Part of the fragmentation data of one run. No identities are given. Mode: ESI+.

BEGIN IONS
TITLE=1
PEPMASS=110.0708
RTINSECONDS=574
110.0703 100
97.0079 9
END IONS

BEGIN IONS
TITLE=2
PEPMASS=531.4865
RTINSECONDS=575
531.4859 100
226.9482 6
90.9773 4
158.9648 3
529.2646 3
181.1371 2
235.9704 2
529.3600 2
254.2437 2
459.3343 2
529.6538 2
123.0836 2
225.0990 2
348.9704 2
295.8904 2
473.2049 2
181.0752 2
193.1218 2
334.9986 1
266.2783 1
283.2676 1
303.2820 1
247.1337 1
437.2246 1
528.3439 1
249.0909 1
473.2769 1
529.1693 1
END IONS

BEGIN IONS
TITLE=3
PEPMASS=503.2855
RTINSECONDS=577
503.2817 100
501.3749 15
501.3492 12
501.2736 8
501.3119 7
457.2677 6
500.2548 6
230.9903 5
140.0745 5
447.2008 5
237.1349 5
298.0091 5
125.0953 5
379.1725 5
471.2806 5
333.1794 5
435.2325 4
204.1120 4
123.0439 4
177.0854 4
181.1036 4
101.0722 4
124.1233 4
195.1488 4
297.1278 4
135.0448 4
184.8752 4
255.1231 4
END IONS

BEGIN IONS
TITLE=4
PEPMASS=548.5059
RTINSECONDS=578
548.5022 100
545.3670 77
545.3978 63
233.0321 54
295.8944 47
177.0065 43
312.0141 41
438.4065 38
223.0987 34
184.1426 33
291.1602 30
216.1014 29
316.9812 28
415.0318 27
362.2546 26
481.2127 26
135.0799 25
298.3454 25
313.1679 25
243.9462 24
255.1412 24
282.2192 24
352.9384 24
363.8732 24
481.0186 24
97.0641 23
177.0823 23
235.9646 23
END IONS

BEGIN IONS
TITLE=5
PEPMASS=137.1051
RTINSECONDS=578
137.1076 100
136.0873 46
136.1115 15
137.0717 12
136.0470 7
136.0267 5
END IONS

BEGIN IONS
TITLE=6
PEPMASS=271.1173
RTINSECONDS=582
230.1403 100
271.1155 40
203.0726 20
232.1287 19
231.1259 19
149.0906 16
229.0303 15
135.0043 14
230.0751 14
188.0212 14
269.1556 13
101.0663 12
136.0807 12
167.0335 11
172.0816 11
132.0816 10
215.1130 10
269.2076 9
184.8891 8
END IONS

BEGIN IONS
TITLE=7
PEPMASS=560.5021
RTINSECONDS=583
560.5097 100
101.0694 23
226.9528 16
124.0835 16
257.0242 16
515.2662 15
346.9769 15
557.4568 14
557.5172 13
558.4619 13
263.2409 12
429.8838 12
493.4333 12
237.1118 11
408.1329 11
265.0633 11
166.0976 10
178.0087 10
97.1042 10
539.4830 10
120.9841 9
558.3006 9
87.9746 9
213.1434 9
245.2232 9
427.2345 9
428.3148 9
549.2613 9
END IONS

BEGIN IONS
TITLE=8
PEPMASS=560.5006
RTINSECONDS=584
560.4975 100
264.2430 12
226.9584 12
90.9757 11
83.0889 10
137.0559 9
457.2720 9
513.9601 9
515.3194 9
194.0851 8
379.1877 8
539.4559 8
461.2982 8
164.0732 7
344.2340 7
101.0728 7
541.4083 7
314.1069 7
471.9634 7
310.3120 6
317.2087 6
353.1772 6
89.0604 6
95.0849 6
403.2967 6
431.3435 6
543.4374 6
557.3386 6
END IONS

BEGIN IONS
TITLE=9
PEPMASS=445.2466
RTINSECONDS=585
443.3356 100
443.2251 37
443.2972 24
360.9855 17
152.9641 16
399.2392 16
275.1019 14
192.0450 13
263.9563 13
104.0079 13
135.1180 11
295.1815 11
197.0773 10
167.0661 10
357.1939 10
378.1653 10
405.1970 10
177.0352 9
372.2943 9
340.9969 9
377.9673 9
443.1728 9
225.0813 9
341.1956 9
400.2347 9
107.9449 8
144.0915 8
162.9980 8
END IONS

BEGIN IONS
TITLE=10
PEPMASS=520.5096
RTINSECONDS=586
264.2689 100
520.5049 72
265.2714 34
282.2778 26
518.3476 19
315.1918 12
517.5055 11
331.9474 11
517.3459 10
502.4963 9
256.2528 7
277.1350 7
517.3889 7
333.2071 7
383.2225 7
240.0520 7
263.9645 7
503.5107 6
184.8801 6
307.1384 6
364.2182 6
252.8832 6
264.2343 6
517.4561 6
112.0826 5
231.0500 5
518.2305 5
82.0615 5
END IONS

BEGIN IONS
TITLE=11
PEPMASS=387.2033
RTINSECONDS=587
387.1975 100
385.2574 33
341.1937 15
385.2937 13
80.9480 11
321.1818 11
90.9712 9
385.1444 9
101.0764 8
85.0662 7
183.0861 6
385.1943 6
179.0665 6
87.9762 5
173.0591 5
218.9186 5
276.9933 5
235.1039 4
291.1902 4
338.9412 4
385.3904 4
283.1586 4
168.0209 4
343.1983 4
372.2201 4
205.0502 4
297.3304 4
195.9714 4
END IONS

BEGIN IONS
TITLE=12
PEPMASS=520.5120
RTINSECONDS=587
520.5115 100
264.2690 86
517.3469 30
518.3449 24
226.9523 19
265.2743 18
517.3135 16
282.2879 15
101.0683 13
299.9995 12
233.0221 11
445.9854 11
337.1072 9
461.3787 9
303.9453 9
81.0296 8
90.9722 8
359.1995 8
379.1984 8
518.5542 8
455.2627 7
105.0433 7
303.1854 7
518.8711 7
291.1524 7
252.2672 6
449.1841 6
460.3605 6
END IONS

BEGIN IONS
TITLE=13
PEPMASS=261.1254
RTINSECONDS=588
90.9752 100
126.0275 71
216.1413 40
125.0781 31
259.1740 29
148.0098 28
217.1349 28
205.1210 23
219.1445 22
158.9637 19
203.1055 19
218.1152 19
END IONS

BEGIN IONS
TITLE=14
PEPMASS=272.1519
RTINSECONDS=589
272.1508 100
230.1424 39
231.1240 18
148.0874 14
134.9986 11
157.0682 11
173.0879 10
149.0786 9
173.1097 8
205.0455 8
232.1274 8
255.1614 7
183.0565 7
187.0969 7
136.0073 7
201.0874 7
202.9862 7
213.1111 7
214.0690 7
254.1291 7
123.1168 6
174.0659 5
215.1254 5
256.1327 5
END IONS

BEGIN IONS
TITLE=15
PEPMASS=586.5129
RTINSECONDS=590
586.5181 100
583.3848 40
99.0786 32
583.3530 27
101.0681 23
226.9387 23
158.1253 21
584.5644 20
109.1007 16
494.9058 15
208.0445 13
583.2421 13
204.0363 13
540.6363 13
584.4738 13
247.8307 13
563.7097 13
582.8781 13
584.3715 13
584.9464 13
298.3002 12
566.5554 12
567.5748 12
583.5899 12
83.0882 12
111.0730 12
543.1719 12
554.3660 12
END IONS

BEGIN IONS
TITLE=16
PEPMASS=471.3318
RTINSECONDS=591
471.3296 100
233.0257 14
469.3166 13
400.9976 10
305.1350 9
270.1428 9
124.0845 7
432.1662 7
412.2733 7
173.9861 7
293.1627 7
423.3348 7
431.2492 7
165.0529 6
195.9645 6
277.1079 6
410.2234 6
468.2401 6
257.0732 6
101.0688 6
223.0905 6
242.9230 6
283.1775 6
304.0939 6
313.1910 6
337.1121 6
333.0099 5
431.4017 5
END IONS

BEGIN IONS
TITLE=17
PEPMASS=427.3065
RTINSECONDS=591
427.3037 100
425.2190 22
181.0808 16
90.9739 12
425.2946 9
295.1466 9
95.0130 6
121.1031 6
237.1049 6
359.0841 6
357.0416 6
294.9366 6
235.1303 6
147.0105 5
189.0159 5
285.1339 5
406.0009 5
132.9913 5
293.1416 5
87.9771 5
155.9613 5
123.0345 4
223.0830 4
226.9483 4
248.0977 4
276.9434 4
205.0833 4
239.1534 4
END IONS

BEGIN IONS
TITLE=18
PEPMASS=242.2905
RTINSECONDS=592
195.9695 100
189.1404 72
153.0939 69
216.1502 69
85.1019 64
160.0838 64
122.0642 62
170.0723 62
185.1409 62
200.0668 59
188.1108 56
106.9493 54
198.1093 49
210.1200 49
169.0698 46
123.0440 41
END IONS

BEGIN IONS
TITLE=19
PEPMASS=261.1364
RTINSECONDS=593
126.0263 100
208.0554 82
220.1590 66
259.1122 66
147.1125 58
177.0112 58
152.1154 55
219.1308 53
148.0137 50
192.0224 50
109.0695 47
218.1394 45
138.0835 42
195.9664 42
216.0049 42
END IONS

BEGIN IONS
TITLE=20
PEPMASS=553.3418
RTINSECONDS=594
550.6279 100
551.6284 64
553.3461 37
551.2905 10
193.0832 9
551.2552 7
531.0706 7
298.3490 7
300.3528 7
101.0959 6
383.2258 6
392.2159 6
87.9764 6
486.9794 6
551.4301 6
225.1095 6
251.0610 6
491.2531 6
501.8170 6
209.0791 5
159.0437 5
184.8857 5
80.9458 5
317.1421 5
87.0420 5
285.0799 5
95.0852 5
261.1682 5
END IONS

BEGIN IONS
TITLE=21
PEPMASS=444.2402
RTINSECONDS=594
399.2356 100
441.2917 94
313.1779 70
197.0796 64
331.9496 58
442.3980 55
173.0103 53
419.1064 52
177.0261 50
179.1058 50
206.1221 48
309.1645 47
427.0225 47
137.0886 45
405.2410 45
333.0598 44
87.9743 42
259.0451 41
147.1197 38
388.2079 38
424.9800 36
130.0949 35
172.0386 35
242.9288 35
305.9822 35
137.1400 33
149.1262 33
184.8879 33
END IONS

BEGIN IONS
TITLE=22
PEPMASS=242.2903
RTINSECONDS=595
174.9942 100
195.9679 97
225.1361 87
163.0913 83
176.0643 83
90.9714 80
173.0825 77
173.1254 77
176.0176 73
182.0971 73
227.1234 73
200.1217 63
149.0661 60
107.9625 57
196.9660 57
214.9842 57
227.0945 57
END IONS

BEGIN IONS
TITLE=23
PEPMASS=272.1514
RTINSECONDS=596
272.1499 100
230.1431 60
270.2838 27
231.1444 21
147.0921 15
148.0888 15
124.0856 13
159.1154 9
231.1036 9
106.0875 8
149.0764 8
204.9863 8
270.2578 8
147.1157 8
83.0115 7
229.1369 7
131.0733 6
172.0982 5
214.0914 5
270.0781 5
END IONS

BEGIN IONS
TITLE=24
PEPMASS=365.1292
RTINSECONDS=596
158.9626 100
226.9538 41
363.1783 35
363.2556 33
307.1509 26
363.2116 26
296.1187 23
91.9828 22
183.9977 22
90.9739 21
181.0857 21
275.1554 21
193.0842 20
235.1299 19
176.9754 18
253.8766 18
321.0280 18
165.0912 18
157.0874 17
347.1779 17
195.0535 16
193.0449 15
241.1234 15
253.1012 14
305.1025 13
351.2569 13
227.9601 12
319.1817 12
END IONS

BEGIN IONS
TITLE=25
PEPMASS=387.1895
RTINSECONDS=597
387.1951 100
385.2578 37
385.1735 10
90.9743 8
341.1942 8
197.0771 7
248.9777 7
169.0332 7
170.0304 7
217.0941 6
385.3167 6
385.2976 6
80.9493 6
109.9947 6
181.0816 6
232.1096 6
342.1583 5
342.1950 5
191.0190 5
192.0765 5
345.0307 5
371.2365 5
385.1314 5
110.0717 4
254.1462 4
343.1335 4
148.9756 4
176.0019 4
END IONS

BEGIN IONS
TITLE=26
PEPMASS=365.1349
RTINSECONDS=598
365.1359 100
90.9766 44
309.1824 15
158.9595 11
293.1405 10
101.0613 9
363.1783 9
150.0445 8
237.1067 6
307.1201 6
149.0550 6
196.1255 6
363.2784 6
87.9746 5
176.9751 5
232.0656 5
307.1855 5
105.0028 5
197.0801 5
176.9912 5
226.9481 5
248.9948 5
305.1291 5
END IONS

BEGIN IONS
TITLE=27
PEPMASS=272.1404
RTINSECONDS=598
270.2791 100
230.1437 76
148.0883 45
231.1250 41
149.0697 24
230.1045 23
170.0686 18
213.1091 15
239.1281 15
189.0725 14
230.1769 14
85.0612 13
232.1157 12
190.0850 11
END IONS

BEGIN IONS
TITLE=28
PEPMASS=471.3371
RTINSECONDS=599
469.2122 100
341.9070 95
404.2215 95
469.3199 85
469.3632 83
89.0619 80
232.0980 75
211.0964 70
344.9847 70
469.2448 70
295.8967 65
338.1102 65
409.2283 65
95.0465 63
205.1642 63
170.0328 58
283.1204 58
304.0750 58
337.1118 58
340.9648 58
101.0698 55
171.0224 55
181.0485 55
301.0160 55
468.2651 55
215.9987 52
255.1042 52
330.1336 52
END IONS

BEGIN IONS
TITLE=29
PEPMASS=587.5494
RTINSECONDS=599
587.5490 100
585.2767 11
584.5789 9
250.9127 8
255.1568 7
174.1881 7
297.1336 7
333.2807 7
513.0106 7
266.1425 7
548.9836 7
353.1287 6
489.3425 6
243.1381 6
341.1632 6
419.9696 6
571.3815 6
366.3269 5
393.1494 5
585.4824 5
268.1636 5
295.1534 5
429.3926 5
436.9353 5
211.0935 5
235.9566 5
293.1306 5
400.9776 5
END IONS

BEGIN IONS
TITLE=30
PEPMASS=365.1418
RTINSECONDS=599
365.1371 100
90.9768 26
363.2094 22
158.9636 21
226.9516 12
293.1373 9
221.1109 9
137.0535 8
80.9504 7
181.0833 7
303.1145 7
361.6750 7
289.1473 6
363.3404 6
295.1244 6
363.1778 6
162.9995 5
296.9874 5
294.9405 5
158.9265 5
332.2085 5
191.1004 5
214.0482 5
227.9501 5
207.1101 4
118.0009 4
268.9529 4
309.1760 4
END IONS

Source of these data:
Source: Homo sapiens
Acquired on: impact
Preparation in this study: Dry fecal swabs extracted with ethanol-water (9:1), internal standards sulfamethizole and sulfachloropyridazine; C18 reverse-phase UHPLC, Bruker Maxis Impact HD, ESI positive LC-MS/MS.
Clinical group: healthy
Method: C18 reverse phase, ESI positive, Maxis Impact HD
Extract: ethanol-water (9:1)
Material: feces
Time: day 24
Project: Malawi Legume Study
Keywords: Stool, metabolomics
Accession: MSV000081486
